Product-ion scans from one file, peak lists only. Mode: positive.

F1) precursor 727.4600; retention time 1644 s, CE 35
peak_mz = [641.304, 641.369]
rel_int = [847, 999]

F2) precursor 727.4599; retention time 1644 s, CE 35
peak_mz = [641.308, 641.383]
rel_int = [999, 960]

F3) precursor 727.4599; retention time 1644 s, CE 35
peak_mz = [601.300, 641.243, 641.274, 655.265]
rel_int = [999, 986, 981, 573]

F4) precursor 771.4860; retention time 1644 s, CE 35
peak_mz = [685.390, 685.430]
rel_int = [822, 999]

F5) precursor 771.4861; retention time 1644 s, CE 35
peak_mz = [685.278, 685.351]
rel_int = [999, 747]

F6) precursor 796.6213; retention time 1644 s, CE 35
peak_mz = [227.201, 228.204, 277.216, 493.388, 513.355, 514.358, 515.370, 516.374, 517.385, 523.472, 541.386, 542.391, 577.519, 592.541, 597.484, 599.501, 603.534, 613.517, 613.571, 614.521, 614.623, 615.524, 624.504, 625.516, 729.468, 737.508, 737.564, 738.505, 738.586, 739.514, 751.512, 779.515, 780.518, 781.522]
rel_int = [184, 71, 43, 35, 115, 51, 999, 114, 53, 33, 730, 55, 71, 37, 34, 255, 72, 255, 37, 379, 61, 63, 47, 465, 64, 441, 417, 813, 45, 177, 60, 152, 332, 75]

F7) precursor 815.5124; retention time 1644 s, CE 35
peak_mz = [689.432]
rel_int = [999]

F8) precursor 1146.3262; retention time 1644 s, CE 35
peak_mz = [324.987, 341.018, 344.976, 355.070, 356.069, 359.029, 371.101, 415.036, 429.089, 430.090, 445.120, 446.119, 503.107, 504.108, 519.138, 577.125, 810.599, 811.601, 1111.287, 1112.287, 1146.330]
rel_int = [93, 109, 36, 684, 97, 291, 211, 77, 999, 186, 236, 47, 300, 77, 73, 47, 89, 65, 219, 135, 40]

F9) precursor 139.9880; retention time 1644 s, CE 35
peak_mz = [116.969, 126.964, 126.970, 139.991]
rel_int = [999, 39, 43, 35]

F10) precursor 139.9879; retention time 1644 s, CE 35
peak_mz = [99.027]
rel_int = [999]

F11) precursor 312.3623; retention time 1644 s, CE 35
peak_mz = [312.290]
rel_int = [999]

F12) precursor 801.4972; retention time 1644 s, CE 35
peak_mz = [283.263, 375.199, 463.251, 545.455, 551.303, 559.470, 567.299, 573.486, 689.370, 729.403, 785.561, 801.495]
rel_int = [27, 6, 11, 27, 19, 12, 7, 15, 5, 38, 10, 999]

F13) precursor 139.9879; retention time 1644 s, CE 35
peak_mz = [98.931]
rel_int = [999]

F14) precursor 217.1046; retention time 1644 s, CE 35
peak_mz = [80.948, 84.081, 90.977, 135.926, 172.955, 174.128, 176.001, 176.900, 176.953, 192.007, 193.905, 193.999, 194.010, 194.911, 194.996]
rel_int = [688, 57, 84, 112, 79, 143, 409, 274, 832, 74, 999, 350, 223, 73, 63]

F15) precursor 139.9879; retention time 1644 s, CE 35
peak_mz = [98.874]
rel_int = [999]

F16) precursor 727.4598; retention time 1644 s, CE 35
peak_mz = [641.308]
rel_int = [999]

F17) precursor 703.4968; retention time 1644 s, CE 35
peak_mz = [227.201, 335.219, 419.225, 503.306, 504.309, 563.444, 685.467, 686.473, 703.496]
rel_int = [10, 29, 16, 41, 18, 5, 6, 5, 999]

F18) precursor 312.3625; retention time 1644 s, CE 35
peak_mz = [312.314]
rel_int = [999]

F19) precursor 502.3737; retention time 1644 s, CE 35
peak_mz = [359.123, 485.272, 486.255, 486.279]
rel_int = [64, 999, 85, 79]

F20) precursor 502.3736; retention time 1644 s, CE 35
peak_mz = [359.136, 485.298, 486.239]
rel_int = [31, 999, 325]

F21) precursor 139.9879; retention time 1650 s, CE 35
peak_mz = [98.898]
rel_int = [999]

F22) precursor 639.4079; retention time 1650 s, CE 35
peak_mz = [375.171, 513.185, 513.227, 553.270]
rel_int = [87, 113, 83, 999]

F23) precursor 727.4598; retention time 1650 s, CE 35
peak_mz = [641.267, 641.330]
rel_int = [999, 881]

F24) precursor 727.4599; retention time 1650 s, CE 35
peak_mz = [641.278, 641.341]
rel_int = [780, 999]

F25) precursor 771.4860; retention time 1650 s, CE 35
peak_mz = [489.412, 634.837, 685.394]
rel_int = [958, 895, 999]

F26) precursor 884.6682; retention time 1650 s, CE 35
peak_mz = [271.227, 305.981, 306.983, 359.279, 478.330, 502.329, 504.344, 506.361, 526.330, 528.345, 542.329, 600.253, 601.258, 603.535, 627.459, 628.276, 628.464, 701.547, 702.552, 722.556, 780.554, 782.563, 809.585, 810.080, 816.514, 816.590, 817.592, 825.538, 826.549, 832.584, 838.498, 839.511, 861.599, 866.499, 867.503, 867.574]
rel_int = [267, 190, 149, 358, 325, 566, 257, 349, 181, 279, 199, 166, 204, 168, 500, 170, 276, 558, 157, 204, 469, 215, 138, 195, 364, 999, 329, 925, 471, 158, 948, 753, 265, 612, 250, 176]

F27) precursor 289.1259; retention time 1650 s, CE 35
peak_mz = [90.978, 150.095, 168.106, 193.993, 194.004, 203.076, 205.097, 221.931, 221.945, 242.820, 242.836, 243.112, 243.128, 244.117, 244.836, 244.852, 247.870, 247.886, 248.978, 248.995, 261.230, 265.880, 265.897, 266.881, 266.990, 267.009, 272.119, 272.137]
rel_int = [124, 36, 999, 58, 55, 45, 41, 89, 95, 165, 176, 198, 205, 30, 88, 100, 181, 159, 49, 43, 38, 74, 105, 34, 464, 472, 61, 60]

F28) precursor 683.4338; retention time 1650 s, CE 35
peak_mz = [243.126, 271.140, 271.159, 287.134, 287.155, 315.186, 331.158, 331.183, 341.003, 341.028, 347.178, 355.053, 355.081, 359.012, 359.040, 375.211, 391.207, 419.204, 419.241, 429.067, 429.104, 435.198, 435.236, 463.228, 463.270, 557.262, 557.317, 597.290, 597.352, 598.356, 611.305, 611.369]
rel_int = [109, 54, 125, 76, 131, 63, 102, 185, 44, 108, 53, 69, 151, 162, 279, 52, 71, 225, 367, 445, 722, 82, 153, 53, 128, 259, 390, 999, 686, 37, 95, 155]

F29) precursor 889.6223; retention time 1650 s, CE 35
peak_mz = [283.263, 429.088, 689.444, 889.623]
rel_int = [5, 5, 11, 999]

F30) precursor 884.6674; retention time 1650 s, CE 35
peak_mz = [271.227, 283.019, 305.981, 315.254, 333.204, 335.220, 359.280, 365.106, 504.345, 506.360, 542.328, 554.330, 601.402, 601.446, 603.537, 624.507, 625.519, 627.459, 628.463, 629.474, 630.481, 655.492, 656.496, 701.555, 722.554, 750.550, 780.561, 816.517, 825.610, 826.560, 838.572, 839.573, 861.609, 866.596, 866.692, 867.569]
rel_int = [183, 231, 52, 46, 224, 126, 261, 52, 77, 52, 225, 89, 106, 69, 113, 88, 322, 999, 439, 266, 44, 174, 61, 116, 446, 106, 132, 380, 45, 287, 215, 129, 60, 77, 54, 90]

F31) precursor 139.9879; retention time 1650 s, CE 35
peak_mz = [96.017, 96.063, 96.931, 99.894, 99.952, 110.985, 112.130, 121.027, 122.032, 122.081, 122.106, 122.942, 125.854, 126.032]
rel_int = [927, 327, 253, 223, 772, 169, 271, 258, 699, 368, 999, 197, 177, 217]

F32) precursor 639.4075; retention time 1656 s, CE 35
peak_mz = [287.108, 375.157, 513.211, 553.249]
rel_int = [177, 130, 162, 999]

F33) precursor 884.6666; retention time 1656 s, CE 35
peak_mz = [271.227, 283.019, 291.232, 315.253, 359.279, 599.504, 601.516, 602.525, 603.534, 624.506, 625.516, 627.458, 627.462, 628.463, 629.477, 643.527, 681.138, 722.554, 816.516, 817.522, 838.562, 839.565, 866.692, 867.570, 867.708]
rel_int = [240, 879, 34, 90, 352, 30, 62, 133, 468, 293, 999, 96, 32, 144, 152, 50, 34, 33, 557, 134, 187, 172, 32, 193, 100]

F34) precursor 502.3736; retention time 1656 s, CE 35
peak_mz = [485.253, 486.199]
rel_int = [999, 173]

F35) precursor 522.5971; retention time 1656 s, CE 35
peak_mz = [522.534]
rel_int = [999]

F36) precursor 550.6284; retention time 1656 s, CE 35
peak_mz = [550.608]
rel_int = [999]

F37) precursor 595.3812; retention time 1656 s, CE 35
peak_mz = [171.065, 183.103, 199.087, 199.098, 213.113, 215.094, 227.130, 243.110, 243.126, 257.142, 259.105, 259.122, 271.140, 271.159, 273.137, 287.134, 287.155, 303.128, 303.150, 315.164, 315.187, 331.158, 331.183, 347.151, 347.179, 375.181, 375.211, 469.216, 469.259, 509.293, 509.331, 510.251, 510.300, 523.258, 523.309, 577.436]
rel_int = [42, 47, 63, 152, 41, 78, 96, 136, 313, 70, 44, 97, 90, 188, 43, 86, 158, 59, 97, 75, 125, 289, 542, 98, 171, 121, 198, 625, 999, 447, 113, 69, 108, 145, 214, 54]

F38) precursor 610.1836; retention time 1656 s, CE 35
peak_mz = [221.089, 239.085, 239.101, 266.988, 267.007, 268.967, 268.986, 269.986, 283.038, 284.998, 285.017, 285.997, 286.018, 299.048, 299.070, 300.049, 300.071, 308.035, 322.088, 326.046, 339.050, 371.084, 371.114, 373.063, 373.093, 374.094, 415.016, 415.052, 416.052, 489.030, 489.075, 490.076, 577.094, 577.151, 578.094, 578.153]
rel_int = [65, 348, 771, 88, 159, 224, 464, 78, 138, 807, 357, 105, 218, 129, 999, 72, 130, 72, 63, 76, 67, 205, 348, 310, 524, 99, 224, 382, 75, 140, 216, 74, 321, 452, 82, 112]

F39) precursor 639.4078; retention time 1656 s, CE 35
peak_mz = [271.145, 375.125, 513.184, 513.317, 553.234]
rel_int = [116, 78, 122, 91, 999]

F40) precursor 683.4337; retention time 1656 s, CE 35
peak_mz = [271.199, 340.954, 429.010, 463.282, 557.236, 597.232, 597.314]
rel_int = [125, 145, 999, 184, 349, 259, 307]
